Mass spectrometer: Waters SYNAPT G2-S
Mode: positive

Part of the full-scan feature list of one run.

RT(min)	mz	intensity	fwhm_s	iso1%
10.04	793.522	3.6e3	16	-
10.16	781.048	9.3e3	54	-
10.16	703.571	8.6e3	38	43
10.16	810.024	2.9e3	43	-
10.16	786.512	2.8e3	26	-
10.16	847.560	2.7e3	41	-
10.24	841.549	3.6e3	75	-
10.24	826.537	3.3e3	41	-
10.24	788.509	3.1e3	83	-
10.24	820.513	2.7e3	21	-
10.24	836.543	2.7e3	24	-
10.39	782.487	4.1e3	83	-
10.39	764.501	3.4e3	29	-
10.39	725.554	3.1e3	36	-
10.39	830.538	3.1e3	99	61
10.39	825.031	3.0e3	38	-
10.39	847.533	2.9e3	24	-
10.45	795.512	5.3e3	46	-
10.45	840.532	4.7e3	46	-
10.45	742.471	3.7e3	46	-
10.45	731.468	3.6e3	17	-
10.45	705.447	3.3e3	54	-
10.45	819.540	3.3e3	63	-
10.45	805.501	3.2e3	24	-
10.45	746.277	3.1e3	58	-
10.45	729.462	3.1e3	54	-
10.45	693.441	3.1e3	75	-
10.45	765.992	3.1e3	29	132
10.45	732.461	3.0e3	61	-
10.45	771.481	3.0e3	41	-
10.45	760.685	3.0e3	38	-
10.45	689.447	2.9e3	26	-
10.45	780.999	2.8e3	41	-
10.45	760.880	2.8e3	62	-
10.45	781.294	2.5e3	58	-
10.45	789.525	2.4e3	29	-
10.45	740.464	2.2e3	26	-
10.45	794.914	2.2e3	26	-
10.53	284.294	8.6e4	12	-
10.53	782.497	5.6e3	25	-
